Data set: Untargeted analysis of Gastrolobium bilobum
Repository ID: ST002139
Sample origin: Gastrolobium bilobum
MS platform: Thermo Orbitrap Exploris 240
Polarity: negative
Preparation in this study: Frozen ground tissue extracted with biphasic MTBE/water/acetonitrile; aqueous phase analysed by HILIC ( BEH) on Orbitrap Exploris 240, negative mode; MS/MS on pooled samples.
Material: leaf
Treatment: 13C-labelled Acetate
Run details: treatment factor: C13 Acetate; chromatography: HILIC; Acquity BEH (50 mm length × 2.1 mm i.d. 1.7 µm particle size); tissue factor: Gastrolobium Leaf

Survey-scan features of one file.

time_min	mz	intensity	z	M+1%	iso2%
1.85	358.0992	5.1e4	-	-	-
1.85	210.8841	5.1e4	-	-	-
1.85	393.0804	1.3e5	-	-	-
1.85	397.0752	1.0e5	-	-	-
1.85	461.0681	8.3e4	-	-	-
1.85	365.0647	6.5e4	-	-	-
1.86	129.9758	2.9e5	-	-	-
1.86	306.9192	9.6e4	-	-	-
1.86	234.7615	7.6e4	-	-	-
1.86	154.9474	7.2e4	-	-	-
1.86	89.0244	5.8e5	-	-	-
1.86	230.7664	5.9e4	-	-	-
1.86	224.8034	1.2e5	-	-	-
1.86	315.0723	3.6e5	-	-	-
1.86	232.7638	9.9e4	-	-	-
1.86	278.9303	5.8e4	-	-	-
1.86	178.8152	4.9e4	-	-	-
1.87	93.0079	5.4e5	-	-	-
1.87	400.9093	1.9e5	-	-	-
1.87	157.8720	1.4e5	-	-	-
1.87	238.9318	1.2e5	-	-	-
1.87	226.8012	8.9e4	-	-	-
1.87	383.0599	8.1e4	-	-	-
1.87	138.8602	1.6e5	-	-	-
1.87	316.8747	7.7e4	-	-	-
1.87	192.9288	7.5e4	-	-	-
1.87	374.9067	7.4e4	-	-	-
1.87	240.9288	5.7e4	-	-	-
1.87	396.8920	5.0e4	-	-	-
1.87	392.8953	4.9e4	-	-	-
1.87	170.9443	4.8e4	-	-	-
1.87	197.9631	1.8e5	-	-	-
1.87	182.9780	6.1e4	-	-	-
1.87	367.9066	1.1e5	-	-	-
1.87	328.0453	1.1e5	-	-	-
1.87	384.8622	9.8e4	-	-	-
1.87	308.9162	4.8e4	-	-	-
1.88	174.9555	8.8e4	-	-	-
1.88	162.0683	6.6e4	-	-	-
1.88	328.9042	4.9e4	-	-	-
1.88	123.9021	8.7e4	-	-	-
1.88	293.0490	2.2e5	-	-	-
1.88	230.9698	5.8e4	-	-	-
1.88	327.1298	8.6e4	-	-	-
1.88	385.1142	5.7e4	-	-	-
1.88	215.0328	5.7e5	1	14	31
1.88	242.0517	1.2e5	-	-	-
1.88	163.9858	8.1e4	-	-	-
1.88	472.8339	7.0e4	-	-	-
1.88	254.9605	6.8e4	-	-	-
1.88	275.0886	5.0e4	-	-	-
1.89	157.0619	2.9e5	-	-	-
1.89	57.9757	7.9e4	-	-	-
1.89	109.0408	6.8e4	-	-	-
1.89	137.0244	5.2e4	-	-	-
1.89	129.9758	3.5e5	-	-	-
1.89	462.8783	1.8e5	-	-	-
1.89	59.0138	8.3e4	-	-	-
1.89	157.0119	7.0e4	-	-	-
1.89	184.9843	5.9e4	-	-	-
1.89	242.9434	5.7e4	-	-	-
1.89	394.8908	6.0e5	1	10	-
1.89	118.9926	5.0e5	-	-	-
1.89	332.9219	2.5e5	-	-	-
1.89	161.0456	2.3e5	-	-	-
1.89	188.0565	1.4e5	-	-	-
1.89	100.9051	1.3e5	-	-	-
1.89	131.0350	8.7e4	-	-	-
1.89	307.0647	8.3e4	-	-	-
1.89	371.9010	6.5e4	-	-	-
1.89	133.0506	5.6e5	1	7	-
1.89	80.9748	4.2e5	-	-	-
1.89	98.9068	3.4e5	-	-	-
1.89	68.9957	3.3e5	-	-	-
1.89	299.9192	2.9e5	-	-	-
1.89	180.0594	1.7e5	-	-	-
1.89	144.9918	1.2e5	-	-	-
1.89	144.8945	1.1e5	-	-	-
1.89	530.8657	1.1e5	-	-	-
1.89	129.9363	1.0e5	-	-	-
1.89	283.1036	9.7e4	-	-	-
1.89	335.8910	8.1e4	-	-	-
1.89	108.9356	7.2e4	-	-	-
1.89	102.9021	7.2e4	-	-	-
1.89	188.9331	6.9e4	-	-	-
1.89	546.8396	6.3e4	-	-	-
1.89	292.9971	6.2e4	-	-	-
1.90	326.9034	5.5e5	-	-	-
1.90	258.9159	4.4e5	-	-	-
1.90	75.0087	2.6e5	-	-	-
1.90	229.9371	1.5e5	-	-	-
1.90	285.9086	1.0e5	-	-	-
1.90	143.0350	9.9e4	-	-	-
1.90	100.9037	9.1e4	-	-	-
1.90	269.0879	6.8e4	-	-	-
1.90	336.8588	6.6e4	-	-	-
1.90	88.0040	6.6e4	-	-	-
1.90	337.9943	5.9e4	-	-	-
1.90	405.9816	5.9e4	-	-	-
1.90	102.9489	5.4e4	-	-	-
1.90	240.9454	4.9e4	-	-	-
1.90	191.0561	3.1e5	-	-	-
1.90	146.9386	2.8e5	-	-	-
1.90	187.9418	2.7e5	-	-	-
1.90	142.8967	1.4e5	-	-	-
1.90	66.0098	1.3e5	-	-	-
1.90	174.9559	1.2e5	-	-	-
1.90	149.0456	1.0e5	-	-	-
1.90	145.0507	9.2e4	-	-	-
1.90	237.0253	8.9e4	-	-	-
1.90	201.0381	8.7e4	-	-	-
1.90	299.0772	8.4e4	-	-	-
1.90	265.1195	8.4e4	-	-	-
1.90	256.0675	8.0e4	-	-	-
1.90	203.0563	6.5e4	-	-	-
1.90	324.9080	6.2e4	-	-	-
1.90	174.0772	6.0e4	-	-	-
1.90	443.0162	5.8e4	-	-	-
1.90	444.9730	5.2e4	-	-	-
1.90	218.0308	5.1e4	-	-	-
1.90	59.7698	5.0e4	-	-	-
1.90	118.9926	5.7e5	-	-	-
1.90	131.0714	5.4e5	-	-	-
1.90	173.9262	2.8e5	-	-	-
1.90	191.0197	2.7e5	-	-	-
1.90	175.0612	2.4e5	-	-	-
1.90	491.1407	2.4e5	1	28	-
1.90	349.9947	1.8e5	-	-	-
1.90	129.0193	1.7e5	-	-	-
1.90	87.0087	1.5e5	-	-	-
1.90	359.1020	1.2e5	-	-	-
1.90	281.0619	1.1e5	-	-	-
1.90	275.9944	1.0e5	-	-	-
1.90	117.0194	8.1e4	-	-	-
1.90	213.0745	8.0e4	-	-	-
1.90	165.0405	7.4e4	-	-	-
1.90	176.9494	6.8e4	-	-	-
1.90	205.0352	6.8e4	-	-	-
1.90	122.9756	6.0e4	-	-	-
1.90	128.0354	5.9e4	-	-	-
1.90	160.0615	5.1e5	-	-	-
1.90	119.0350	3.7e5	-	-	-
1.90	201.1245	2.8e5	-	-	-
1.90	375.0287	2.0e5	-	-	-
1.90	180.0667	1.9e5	-	-	-
1.90	307.0411	1.6e5	-	-	-
1.90	245.0780	1.5e5	-	-	-
1.90	264.0280	1.1e5	-	-	-
1.90	71.0139	1.0e5	-	-	-
1.90	227.0568	9.6e4	-	-	-
1.90	262.9761	7.0e4	-	-	-
1.90	299.0441	6.5e4	-	-	-
1.90	168.9811	6.1e4	-	-	-
1.90	511.0036	5.8e4	-	-	-
1.90	293.1762	5.6e4	-	-	-
1.90	294.9823	5.5e4	-	-	-
1.91	248.0540	4.8e5	1	12	-
1.91	316.0415	3.2e5	-	-	-
1.91	344.9791	1.8e5	-	-	-
1.91	101.0244	1.6e5	-	-	-
1.91	384.0290	1.5e5	-	-	-
1.91	168.9894	1.2e5	-	-	-
1.91	219.0147	1.2e5	-	-	-
1.91	99.0088	1.1e5	-	-	-
1.91	226.0650	9.3e4	-	-	-
1.91	188.8877	8.3e4	-	-	-
1.91	332.0153	8.1e4	-	-	-
1.91	187.8888	7.4e4	-	-	-
1.91	237.0616	6.6e4	-	-	-
1.91	184.8899	5.9e4	-	-	-
1.91	159.0663	5.4e4	-	-	-
1.91	220.0826	3.3e5	1	13	-
1.91	113.9889	3.3e5	-	-	-
1.91	222.0984	3.1e5	-	-	-
1.91	318.9799	2.4e5	-	-	-
1.91	212.9792	2.2e5	-	-	-
1.91	268.1039	1.7e5	-	-	-
1.91	452.0163	1.1e5	-	-	-
1.91	125.9000	5.4e4	-	-	-
1.91	209.0666	4.0e5	1	8	-
1.91	244.9854	1.8e5	-	-	-
1.91	468.8968	1.5e5	-	-	-
1.91	313.1141	1.4e5	-	-	-
1.91	536.8842	1.2e5	-	-	-
1.91	520.0040	1.0e5	-	-	-
1.91	194.9886	8.8e4	-	-	-
1.91	186.8880	5.0e4	-	-	-
1.91	230.9698	1.5e5	-	-	-
1.91	385.9389	1.3e5	1	41	-
1.91	84.9907	8.8e4	-	-	-
1.91	346.1256	8.6e4	-	-	-
1.91	195.0510	7.9e4	-	-	-
1.91	604.8712	5.2e4	-	-	-
1.92	826.8537	7.9e4	-	-	-
1.92	732.8595	5.2e4	-	-	-
1.92	664.8722	5.2e4	-	-	-
1.92	588.8976	5.0e5	1	13	-
1.92	656.8851	4.1e5	1	14	-
1.92	724.8724	2.9e5	-	-	-
1.92	690.8784	2.1e5	-	-	-
1.92	792.8595	1.4e5	-	-	-
1.92	622.8916	1.4e5	-	-	-
1.92	758.8664	1.3e5	-	-	-
1.92	725.3743	8.0e4	-	-	-
1.92	691.3800	7.7e4	-	-	-
1.92	657.3862	6.8e4	2	85	-
1.92	50.3251	5.4e4	-	-	-
1.92	318.9526	6.4e4	-	-	-
1.92	698.8658	5.9e4	-	-	-
1.92	80.0016	5.8e4	-	-	-
1.93	114.9899	1.2e5	-	-	-
1.93	334.0757	8.6e4	-	-	-
1.93	227.0531	4.9e4	-	-	-
1.94	175.0248	1.3e5	-	-	-
1.94	241.0331	7.4e4	-	-	-
1.94	172.0615	6.4e4	-	-	-
1.94	435.8940	5.0e4	-	-	-
1.94	227.0774	3.1e5	1	8	-
1.94	309.1125	7.1e4	-	-	-
1.94	309.0205	6.3e4	-	-	-
1.94	146.0459	5.7e4	-	-	-
1.94	207.0510	5.5e5	1	9	-
1.94	173.0094	1.5e5	-	-	-
1.94	275.0386	1.2e5	-	-	-
1.94	371.1198	1.1e5	-	-	-
1.94	300.9741	6.7e4	-	-	-
1.94	343.1247	2.2e5	-	-	-
1.94	173.0455	1.9e5	-	-	-
1.94	329.0879	1.0e5	-	-	-
1.94	131.0350	1.0e5	-	-	-
1.94	325.1140	8.3e4	-	-	-
1.94	323.1349	8.2e4	-	-	-
1.94	148.0526	7.4e4	-	-	-
1.94	144.0666	6.8e4	-	-	-
1.94	297.1193	6.6e4	-	-	-
1.94	299.0985	6.5e4	-	-	-
1.94	436.9490	5.9e4	-	-	-
1.94	210.0701	5.5e4	-	-	-
1.95	175.0636	1.3e5	-	-	-
1.95	128.0353	1.0e5	-	-	-
1.95	187.1088	6.3e4	-	-	-
1.95	71.0139	5.8e4	-	-	-
1.95	368.9617	4.8e4	-	-	-
1.95	97.0119	8.7e4	-	-	-
1.95	243.0510	7.2e4	-	-	-
1.95	68.9959	1.0e5	-	-	-
1.95	255.0722	8.8e4	-	-	-
1.96	293.0491	1.0e5	-	-	-
1.96	227.0586	6.8e4	-	-	-
1.96	323.0597	5.3e4	-	-	-
1.96	173.9262	2.8e5	-	-	-
1.96	100.9336	2.9e5	-	-	-
1.96	129.9363	1.2e5	-	-	-
1.96	146.0346	5.3e4	-	-	-
1.97	394.8907	3.3e5	1	11	-
1.97	329.1091	2.4e5	-	-	-
1.97	155.8742	1.4e5	-	-	-
1.97	530.8658	7.9e4	-	-	-
1.97	224.8034	7.8e4	-	-	-
1.97	397.0965	6.3e4	-	-	-
1.97	163.9857	5.3e4	-	-	-
1.97	343.1245	1.6e5	-	-	-
1.97	68.9958	1.3e5	-	-	-
1.97	98.9068	1.2e5	-	-	-
1.97	238.9317	6.3e4	-	-	-
1.97	116.9286	1.0e5	-	-	-
1.97	411.1121	7.1e4	-	-	-
1.97	384.8622	5.1e4	-	-	-
1.98	93.0079	5.1e5	-	-	-
1.98	136.8631	4.7e5	-	-	-
1.98	326.9034	2.6e5	-	-	-
1.98	166.9936	7.0e4	-	-	-
1.98	184.9929	5.9e4	-	-	-
1.98	194.9057	5.4e4	-	-	-
1.98	306.9193	6.2e4	-	-	-
1.98	455.1019	1.4e5	-	-	-
1.98	341.1090	9.1e4	-	-	-
1.98	144.9918	6.0e4	-	-	-
1.99	211.0824	1.9e5	-	-	-
1.99	337.0776	1.9e5	-	-	-
1.99	173.0066	1.2e5	-	-	-
1.99	404.1047	7.9e4	-	-	-
1.99	377.0859	7.5e4	-	-	-
1.99	102.9568	7.2e4	-	-	-
1.99	261.0592	6.2e4	-	-	-
1.99	305.0127	5.1e4	-	-	-
1.99	192.0595	4.8e4	-	-	-
1.99	68.9959	1.4e5	-	-	-
1.99	258.9257	9.1e4	-	-	-
1.99	274.9739	3.9e5	-	-	-
1.99	229.9372	3.8e5	-	-	-
1.99	129.9758	3.1e5	-	-	-
1.99	217.0330	2.4e5	-	-	-
1.99	233.9295	2.0e5	-	-	-
1.99	144.0302	2.0e5	-	-	-
1.99	217.1194	1.6e5	-	-	-
1.99	189.9969	1.3e5	-	-	-
1.99	247.0436	1.3e5	-	-	-
1.99	218.9637	1.2e5	-	-	-
1.99	130.0509	1.2e5	-	-	-
1.99	99.0088	1.1e5	-	-	-
1.99	172.9579	1.1e5	-	-	-
1.99	261.9255	1.0e5	-	-	-
1.99	142.9817	1.0e5	-	-	-
1.99	189.0405	1.0e5	-	-	-
1.99	237.0251	9.5e4	-	-	-
1.99	255.9270	8.2e4	-	-	-
1.99	259.9248	7.6e4	-	-	-
1.99	207.0511	6.8e4	-	-	-
1.99	227.0549	6.6e4	-	-	-
1.99	57.9757	6.5e4	-	-	-
1.99	190.8883	6.2e4	-	-	-
1.99	231.0486	4.9e4	-	-	-
1.99	264.0337	4.8e4	-	-	-
1.99	234.0231	1.1e5	-	-	-
1.99	212.0177	1.1e5	-	-	-
1.99	188.9418	9.9e4	-	-	-
1.99	182.9778	8.1e4	-	-	-
1.99	198.0385	6.8e4	-	-	-
1.99	233.9707	6.7e4	-	-	-
1.99	226.9964	6.2e4	-	-	-
1.99	343.9688	5.2e4	-	-	-
2.00	258.9159	1.9e5	-	-	-
2.00	142.8966	5.1e4	-	-	-
2.00	183.9919	3.6e5	-	-	-
2.00	462.8783	1.1e5	-	-	-
2.00	307.0670	1.5e5	-	-	-
2.00	157.8719	1.1e5	-	-	-
2.01	138.8602	8.3e4	-	-	-
2.01	190.9285	4.8e5	-	-	-
2.01	182.9775	8.1e4	-	-	-
2.01	210.0079	5.7e4	-	-	-
2.01	530.8657	5.6e4	-	-	-
2.01	180.8997	5.3e4	-	-	-
2.02	378.9932	6.9e4	-	-	-
2.02	311.0055	3.6e5	-	-	-
2.02	302.0730	5.7e5	1	10	-
2.02	353.0703	5.3e5	1	10	-
2.02	243.0180	4.8e5	-	-	-
2.02	275.0540	4.5e5	1	8	33
2.02	397.0964	3.1e5	1	18	-
2.02	283.1036	2.5e5	1	18	-
2.02	285.0827	2.1e5	-	-	-
2.02	319.0802	1.2e5	-	-	-
2.02	101.0244	7.7e4	-	-	-
2.02	119.0350	7.5e4	-	-	-
2.02	403.0670	6.6e4	-	-	-
2.02	321.0775	5.5e4	-	-	-
2.02	221.0667	4.9e4	-	-	-
2.02	346.0990	2.5e5	1	17	-
2.02	389.1301	1.6e5	-	-	-
2.02	174.0773	1.1e5	-	-	-
2.02	345.1038	9.7e4	-	-	-
2.03	433.1564	6.8e4	-	-	-
2.03	402.1619	2.6e5	-	-	-
2.03	446.1880	2.1e5	-	-	-
2.03	390.1252	1.8e5	-	-	-
2.03	390.0012	1.5e5	-	-	-
2.03	457.9884	8.4e4	-	-	-
2.03	215.9495	8.0e4	-	-	-
2.03	353.9506	7.1e4	-	-	-
2.03	246.0596	7.1e4	-	-	-
2.03	285.9633	6.2e4	-	-	-
2.03	131.0350	5.6e4	-	-	-
2.03	241.0818	5.4e4	-	-	-
2.03	259.0912	5.4e5	-	-	-
2.03	254.0258	4.4e5	-	-	-
2.03	327.1297	3.5e5	-	-	-
2.03	163.0612	3.3e5	-	-	-
2.03	258.9790	2.5e5	-	-	-
2.03	441.1226	2.1e5	-	-	-
2.03	322.0134	2.1e5	-	-	-
2.03	233.9297	1.5e5	-	-	-
2.03	363.1063	1.4e5	-	-	-
2.03	431.1407	7.9e4	-	-	-
2.03	337.0343	6.3e4	-	-	-
2.03	310.0779	5.5e4	-	-	-
2.03	237.0253	4.9e4	-	-	-
2.03	302.0471	1.3e5	-	-	-
2.03	304.0340	9.7e4	-	-	-
2.03	217.9759	7.9e4	-	-	-
2.03	210.9835	5.8e4	-	-	-
2.04	332.0964	1.1e5	-	-	-
2.04	290.0859	7.7e4	-	-	-
2.04	269.0878	2.4e5	-	-	-
2.04	146.9660	3.0e5	-	-	-
2.04	332.0840	5.5e4	-	-	-
2.04	68.9959	1.1e5	-	-	-
2.04	294.0445	8.0e4	-	-	-
2.04	100.9049	6.0e4	-	-	-
2.04	236.8304	5.1e4	-	-	-
2.05	217.0830	2.7e5	1	10	-
2.05	394.8906	1.8e5	-	-	-
2.05	435.8940	1.1e5	-	-	-
2.05	239.0656	1.0e5	-	-	-
2.05	182.9779	8.4e4	-	-	-
2.05	307.0524	7.1e4	-	-	-
2.05	344.0403	2.4e5	1	32	-
2.05	220.0075	5.9e4	-	-	-
2.05	363.0910	5.6e4	-	-	-
